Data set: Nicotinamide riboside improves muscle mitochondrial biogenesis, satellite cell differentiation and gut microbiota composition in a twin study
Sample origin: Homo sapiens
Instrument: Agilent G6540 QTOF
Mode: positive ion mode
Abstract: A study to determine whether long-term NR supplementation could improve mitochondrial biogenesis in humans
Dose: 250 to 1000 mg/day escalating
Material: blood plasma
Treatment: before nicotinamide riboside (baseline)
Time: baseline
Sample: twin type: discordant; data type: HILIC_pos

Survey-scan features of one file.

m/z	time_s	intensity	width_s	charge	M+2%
940.474	31	1.5e3	3	1	-
183.101	31	1.5e3	3	-	-
754.385	31	1.7e3	4	-	-
638.345	31	1.7e3	6	-	-
838.409	31	1.7e3	4	-	-
882.436	31	1.7e3	6	-	-
710.360	31	1.5e3	3	-	-
1070.536	31	1.4e3	3	-	-
575.317	31	1.3e3	4	-	-
631.300	31	1.2e3	2	-	-
242.223	31	8.2e2	4	-	-
145.985	31	7.4e2	3	-	-
561.290	32	2.1e3	2	-	-
884.445	32	2.0e3	4	-	-
768.398	32	1.9e3	4	1	-
153.127	32	1.9e3	2	-	-
433.330	32	1.8e3	4	-	-
530.281	32	1.7e3	6	-	-
212.145	32	1.5e3	11	-	-
968.472	32	1.4e3	3	1	-
896.448	32	1.3e3	4	-	-
678.332	32	1.3e3	9	-	-
733.368	32	1.1e3	2	-	-
1186.583	32	8.9e2	4	1	-
841.425	32	8.9e2	8	-	-
391.340	32	8.8e2	9	-	-
767.388	32	7.6e2	4	-	-
1143.563	32	6.5e2	3	-	-
898.463	32	1.9e3	3	1	-
1012.497	32	1.8e3	4	1	-
559.275	32	1.8e3	2	-	-
926.459	32	1.7e3	6	1	-
105.954	32	1.6e3	4	-	-
594.314	32	1.6e3	2	-	-
148.112	32	1.5e3	6	-	-
1014.509	32	1.4e3	4	1	-
571.460	32	1.4e3	12	-	-
615.247	32	1.3e3	7	-	-
1200.598	32	1.3e3	3	1	-
826.414	32	1.2e3	4	-	-
1026.510	32	1.1e3	4	-	-
316.321	32	9.1e2	9	-	-
760.392	32	8.5e2	3	-	-
216.160	32	7.9e2	8	-	-
159.158	32	6.1e2	9	-	-
1100.548	33	1.5e3	4	-	-
970.485	33	1.4e3	3	1	55
1056.521	33	1.3e3	5	1	47
599.254	33	1.2e3	4	-	-
732.371	33	9.9e2	4	-	-
954.469	33	9.8e2	2	1	-
1330.664	33	9.2e2	2	-	-
825.414	33	9.0e2	4	-	-
738.366	33	8.4e2	5	-	-
239.151	33	8.1e2	9	-	-
740.371	33	6.2e2	4	-	-
1228.593	33	5.5e2	2	-	-
585.477	33	5.2e2	3	-	-
607.297	34	1.8e3	4	-	-
239.081	34	1.8e3	5	-	-
1158.588	34	1.7e3	3	1	-
59.060	34	1.6e3	3	-	-
257.222	34	1.3e3	6	-	-
537.535	34	1.3e3	12	-	-
854.430	34	1.2e3	4	1	-
114.056	34	1.2e3	9	-	-
172.133	34	1.1e3	7	-	-
1144.569	34	1.1e3	4	-	-
340.353	34	1.1e3	7	-	-
784.398	34	8.8e2	4	-	-
337.142	34	8.8e2	9	-	-
819.406	34	7.1e2	2	-	-
668.343	34	6.8e2	5	-	-
755.387	34	6.2e2	4	-	-
1230.610	34	5.9e2	4	-	-
842.419	34	1.3e3	4	-	-
319.129	34	1.2e3	2	-	-
1288.650	34	9.9e2	4	1	-
378.325	34	9.3e2	9	-	-
243.206	34	9.2e2	6	-	-
984.498	34	7.9e2	3	-	-
243.135	34	6.9e2	6	-	-
157.133	34	5.9e2	7	-	-
672.527	34	5.9e2	6	-	-
215.175	35	1.9e3	4	-	-
341.096	35	1.6e3	2	-	-
162.128	35	1.3e3	10	-	-
143.117	35	1.1e3	10	-	-
356.191	35	1.0e3	5	-	-
531.356	35	1.0e3	2	-	-
1274.630	35	8.3e2	6	-	-
862.433	35	8.0e2	6	-	-
869.438	35	7.7e2	3	-	-
798.405	35	7.2e2	9	-	-
212.143	35	1.8e3	12	-	-
532.297	35	1.5e3	4	-	-
266.222	35	9.2e2	8	-	-
902.455	35	8.7e2	2	-	-
900.450	35	8.2e2	4	-	-
679.512	35	6.3e2	6	-	-
309.298	35	5.6e2	5	-	-
582.247	36	1.5e3	4	-	-
581.239	36	8.9e2	4	-	-
155.116	36	8.8e2	6	-	-
195.185	36	8.4e2	7	-	-
1246.638	36	6.7e2	2	-	-
277.198	36	5.8e2	6	-	-
1216.596	36	4.4e2	6	-	-
182.190	37	1.4e3	2	-	-
311.314	37	1.4e3	12	-	-
331.129	37	1.1e3	3	-	-
188.128	37	1.1e3	2	-	-
451.425	37	9.3e2	4	-	-
176.142	37	7.9e2	6	-	-
234.222	37	7.2e2	7	-	-
999.504	37	7.1e2	4	1	-
334.307	37	6.0e2	4	-	-
145.984	37	6.0e2	4	-	-
214.180	37	5.3e2	4	-	-
202.137	37	1.8e3	2	-	-
324.135	37	1.4e3	2	-	-
182.154	37	1.2e3	6	-	-
195.147	37	9.0e2	8	-	-
913.461	37	7.8e2	8	-	-
869.941	37	7.2e2	3	-	-
992.499	37	6.2e2	2	-	-
325.198	37	5.0e2	4	-	-
1020.513	37	4.1e2	4	-	-
647.235	38	1.9e3	5	-	-
369.347	38	1.3e3	2	-	-
129.102	38	1.1e3	5	-	-
529.208	38	7.5e2	4	-	-
708.497	38	7.3e2	2	-	-
183.111	38	6.4e2	4	-	-
237.233	38	4.6e2	3	-	-
347.315	38	3.8e2	4	-	-
226.160	38	1.7e3	11	-	-
123.116	38	1.0e3	3	-	-
285.298	38	8.9e2	10	-	-
565.566	38	7.1e2	9	-	-
538.537	38	7.0e2	8	-	-
385.349	38	6.9e2	4	-	-
649.248	38	6.8e2	5	-	-
137.115	38	5.8e2	3	-	-
169.096	39	2.0e3	2	-	-
178.159	39	1.3e3	2	-	-
226.216	39	9.6e2	2	-	-
409.373	39	7.9e2	4	-	-
978.498	39	5.0e2	3	-	-
1043.531	40	5.0e2	4	-	-
164.143	40	3.9e2	3	-	-
1583.183	41	1.9e3	2	-	-
829.611	42	1.7e3	2	-	-
448.342	42	1.3e3	2	-	-
166.063	42	1.4e3	4	-	-
496.340	42	7.4e2	4	-	-
690.544	43	1.5e3	2	-	-
520.337	43	8.8e2	2	-	-
850.597	43	7.0e2	2	-	-
688.525	43	4.9e2	3	-	-
1436.072	43	1.7e3	2	-	-
126.092	43	1.7e3	2	-	-
826.597	43	1.6e3	3	1	-
384.311	43	9.8e2	3	-	-
196.170	43	8.4e2	5	-	-
89.060	43	6.2e2	11	-	-
133.085	43	6.0e2	6	-	-
583.255	44	1.6e3	2	-	-
1482.090	44	1.6e3	2	1	-
300.200	44	1.1e3	5	-	-
244.190	44	9.2e2	2	-	-
143.118	44	9.0e2	13	-	-
615.486	44	7.9e2	38	-	-
738.540	44	6.7e2	4	-	-
453.398	45	9.9e2	29	-	-
385.307	45	9.4e2	4	-	-
409.368	45	7.6e2	9	-	-
213.148	45	6.4e2	4	-	-
171.149	45	5.2e2	13	-	-
1523.095	45	1.8e3	3	1	-
170.154	45	1.2e3	4	-	-
354.264	45	1.0e3	2	-	-
266.222	45	8.6e2	7	-	-
285.206	45	7.1e2	4	-	-
846.538	45	6.8e2	8	-	-
700.526	46	1.8e3	3	1	-
844.527	46	6.4e2	10	1	-
340.351	46	5.4e2	4	-	-
243.208	46	4.2e2	4	-	-
820.525	46	1.0e3	10	-	-
824.558	46	8.7e2	8	1	-
1499.090	46	7.9e2	2	1	-
824.640	46	6.9e2	6	-	-
829.559	46	6.1e2	7	-	-
229.200	46	5.7e2	5	-	-
197.127	46	5.1e2	4	-	-
175.097	46	4.9e2	9	-	-
798.546	47	2.0e3	5	-	-
164.075	47	1.6e3	3	-	-
483.409	47	1.3e3	46	-	-
